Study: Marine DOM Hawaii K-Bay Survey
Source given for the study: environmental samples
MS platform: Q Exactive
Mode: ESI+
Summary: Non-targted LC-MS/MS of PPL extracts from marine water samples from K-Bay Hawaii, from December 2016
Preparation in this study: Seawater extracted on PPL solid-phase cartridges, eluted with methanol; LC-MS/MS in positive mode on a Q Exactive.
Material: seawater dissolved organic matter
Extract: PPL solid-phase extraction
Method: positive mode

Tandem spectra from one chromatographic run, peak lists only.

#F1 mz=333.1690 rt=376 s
M/Z, I(rel)
107.085, 171
157.101, 170
171.117, 208
185.132, 160
199.112, 153
213.127, 173
227.144, 223
269.152, 184
273.147, 176
287.164, 238
287.988, 240
288.162, 165
301.116, 179
315.122, 145
315.159, 342
315.983, 278
316.158, 189
333.169, 999

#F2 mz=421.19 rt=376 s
M/Z, I(rel)
95.049, 735
107.086, 614
119.085, 583
123.080, 564
159.080, 535
171.117, 552
297.148, 607
313.142, 535
341.175, 600
357.171, 872
359.186, 769
369.170, 634
375.181, 570
387.143, 602
387.183, 709
403.177, 999
404.172, 643
405.146, 810

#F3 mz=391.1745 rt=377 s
M/Z, I(rel)
107.086, 46
149.023, 999
150.027, 112
167.034, 93
257.129, 70
327.159, 49
355.153, 41
373.133, 44
373.171, 42
391.174, 291

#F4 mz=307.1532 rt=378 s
M/Z, I(rel)
101.060, 116
105.070, 100
107.086, 101
109.065, 103
119.085, 91
159.117, 147
173.133, 114
187.112, 93
201.128, 111
205.123, 110
229.123, 116
243.138, 160
261.148, 109
289.143, 206
289.178, 122
290.145, 104
290.177, 101
307.152, 999

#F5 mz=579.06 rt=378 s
M/Z, I(rel)
89.060, 58
114.092, 46
253.191, 85
323.233, 999
324.236, 270
325.249, 48
451.146, 156
452.148, 62
579.056, 102

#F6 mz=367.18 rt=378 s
M/Z, I(rel)
109.065, 383
117.091, 500
161.097, 392
203.107, 384
243.138, 408
257.153, 365
287.164, 734
303.158, 492
305.138, 534
305.169, 558
315.158, 407
331.154, 365
333.132, 559
333.170, 831
349.164, 447
351.144, 583
351.181, 727
367.175, 999

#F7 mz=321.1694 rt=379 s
M/Z, I(rel)
93.070, 154
107.085, 183
133.101, 155
135.068, 188
145.101, 161
159.117, 168
171.117, 147
173.096, 180
187.112, 176
243.137, 162
257.154, 270
261.148, 174
275.164, 228
285.148, 173
303.122, 147
303.158, 360
304.158, 225
321.168, 999

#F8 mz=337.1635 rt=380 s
M/Z, I(rel)
107.085, 212
119.085, 204
145.102, 221
185.133, 226
231.138, 243
245.154, 240
257.154, 205
273.148, 284
275.130, 180
275.162, 223
291.158, 220
301.143, 175
303.159, 270
315.116, 420
319.153, 436
320.154, 186
321.169, 363
337.163, 999

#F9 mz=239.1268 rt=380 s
M/Z, I(rel)
85.028, 824
95.086, 443
97.065, 382
107.086, 491
109.065, 191
121.065, 276
125.096, 999
137.096, 887
139.075, 362
153.091, 255
161.096, 397
163.075, 311
179.107, 573
181.086, 225
197.117, 261
203.107, 231
221.117, 551
239.128, 627

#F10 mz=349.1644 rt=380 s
M/Z, I(rel)
107.086, 195
157.101, 167
159.117, 163
161.097, 145
164.070, 146
171.116, 153
187.111, 142
243.138, 175
257.154, 168
269.154, 157
285.148, 235
303.159, 252
315.159, 291
331.154, 388
331.191, 197
332.153, 192
333.170, 159
349.163, 999

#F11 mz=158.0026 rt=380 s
M/Z, I(rel)
78.997, 95
97.008, 427
106.992, 463
125.003, 999
128.951, 85
135.945, 41
146.961, 64

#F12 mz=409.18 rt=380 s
M/Z, I(rel)
145.101, 367
159.117, 348
299.164, 392
308.894, 486
311.164, 376
327.158, 390
329.136, 455
329.174, 560
345.170, 374
347.148, 557
347.186, 413
357.171, 438
375.139, 621
375.184, 605
391.176, 541
393.148, 574
393.199, 436
409.182, 999

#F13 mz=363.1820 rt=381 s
M/Z, I(rel)
107.086, 132
109.065, 125
119.085, 143
157.101, 152
239.143, 132
257.153, 174
271.167, 151
299.164, 225
301.143, 160
317.175, 190
329.138, 178
329.175, 138
345.133, 175
345.170, 332
346.167, 163
347.149, 303
347.186, 151
363.179, 999

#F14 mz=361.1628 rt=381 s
M/Z, I(rel)
95.085, 57
107.086, 87
135.080, 71
149.096, 57
157.101, 64
171.117, 83
189.091, 59
255.138, 113
269.154, 96
283.132, 59
297.148, 84
299.161, 84
315.158, 133
343.154, 174
344.154, 73
344.192, 85
345.169, 65
361.163, 999

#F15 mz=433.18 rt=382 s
M/Z, I(rel)
81.070, 94
93.070, 109
95.085, 98
105.070, 97
107.086, 126
109.065, 127
119.085, 96
121.101, 108
123.081, 113
145.101, 105
149.096, 96
173.096, 109
211.112, 102
357.167, 102
399.180, 102
401.157, 112
415.174, 157
433.181, 999

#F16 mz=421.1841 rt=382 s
M/Z, I(rel)
95.049, 178
119.085, 194
157.101, 256
161.096, 189
229.122, 162
255.138, 194
297.147, 186
300.157, 233
313.179, 167
341.138, 170
341.174, 192
359.186, 234
387.185, 324
389.159, 199
403.173, 317
404.175, 173
405.192, 185
421.182, 999

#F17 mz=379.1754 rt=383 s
M/Z, I(rel)
105.070, 172
255.112, 252
255.139, 170
269.153, 191
283.107, 324
299.163, 187
315.126, 163
315.159, 212
317.144, 174
317.171, 184
333.168, 201
343.154, 215
345.170, 361
361.164, 350
362.163, 261
363.144, 184
363.182, 274
379.173, 999

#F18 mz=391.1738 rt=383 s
M/Z, I(rel)
107.086, 41
119.086, 41
149.023, 999
150.027, 91
167.034, 101
329.175, 56
373.162, 59
373.201, 42
374.164, 40
375.182, 40
391.173, 330

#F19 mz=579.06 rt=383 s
M/Z, I(rel)
87.044, 40
89.060, 135
114.092, 54
133.086, 66
253.191, 138
323.233, 999
324.236, 315
325.248, 59
451.146, 253
452.148, 70
579.054, 104

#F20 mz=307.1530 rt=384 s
M/Z, I(rel)
101.060, 259
105.070, 119
109.065, 167
119.086, 133
145.101, 130
151.076, 166
159.117, 147
173.132, 151
175.112, 126
187.112, 134
201.127, 149
243.138, 242
247.133, 137
261.149, 224
271.133, 120
289.143, 319
289.179, 128
307.152, 999

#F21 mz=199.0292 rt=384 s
M/Z, I(rel)
78.997, 45
88.969, 68
97.008, 163
106.992, 498
125.003, 999
125.961, 45
128.951, 337
135.945, 138
143.018, 65
146.961, 252
153.956, 76
158.003, 506
158.961, 116
176.013, 298

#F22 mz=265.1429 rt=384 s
M/Z, I(rel)
87.044, 999
119.086, 210
135.080, 146
145.101, 161
159.117, 185
161.096, 131
163.075, 165
173.132, 125
175.001, 246
187.112, 185
191.070, 587
191.107, 125
205.122, 223
219.138, 190
229.123, 136
243.100, 229
247.132, 407
265.141, 587

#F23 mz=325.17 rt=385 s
M/Z, I(rel)
86.097, 999
91.054, 660
95.086, 440
107.086, 551
109.065, 464
119.086, 524
121.102, 524
201.128, 425
205.123, 515
245.153, 602
247.133, 460
261.149, 461
263.128, 443
291.123, 513
291.159, 606
307.154, 685
309.134, 558
309.170, 668

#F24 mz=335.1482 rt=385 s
M/Z, I(rel)
95.086, 168
107.086, 239
130.086, 193
145.102, 172
157.101, 183
159.117, 198
229.122, 172
243.138, 199
271.134, 254
271.167, 208
273.147, 178
289.143, 260
299.163, 238
317.138, 270
317.175, 370
318.174, 192
319.153, 193
335.147, 999

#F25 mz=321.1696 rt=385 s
M/Z, I(rel)
107.086, 230
133.101, 137
135.080, 133
145.101, 162
149.096, 141
159.117, 191
171.117, 158
173.133, 136
201.127, 143
243.137, 167
257.153, 259
261.148, 201
275.163, 208
285.148, 176
303.158, 410
304.158, 195
305.138, 156
321.168, 999

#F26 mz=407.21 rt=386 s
M/Z, I(rel)
95.049, 198
107.086, 176
109.065, 207
157.102, 206
213.127, 198
225.127, 216
241.122, 218
283.132, 179
283.169, 194
315.158, 183
327.159, 246
345.170, 366
373.164, 491
389.158, 210
389.202, 251
390.196, 193
391.175, 339
407.206, 999

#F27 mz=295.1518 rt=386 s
M/Z, I(rel)
81.070, 182
95.086, 236
105.070, 190
107.086, 244
109.065, 232
119.085, 194
120.081, 202
121.101, 184
123.080, 235
145.101, 258
147.080, 184
189.091, 189
189.127, 245
217.123, 223
231.138, 240
277.143, 363
279.159, 204
295.152, 999

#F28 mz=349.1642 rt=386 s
M/Z, I(rel)
95.086, 142
107.086, 147
145.101, 157
159.117, 153
171.117, 145
173.132, 145
229.123, 143
243.137, 177
257.154, 152
285.149, 208
303.158, 253
313.143, 148
315.159, 157
331.154, 318
331.191, 184
332.155, 202
333.169, 198
349.163, 999

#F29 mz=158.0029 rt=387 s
M/Z, I(rel)
78.997, 86
97.008, 415
106.992, 454
125.003, 999
128.951, 86
146.961, 62

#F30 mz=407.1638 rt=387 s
M/Z, I(rel)
95.049, 242
95.086, 226
107.085, 230
109.065, 243
119.086, 235
145.101, 225
173.096, 257
199.112, 210
283.169, 227
327.158, 266
343.155, 218
345.169, 287
355.155, 213
373.165, 422
389.154, 329
389.203, 260
391.176, 330
407.159, 999
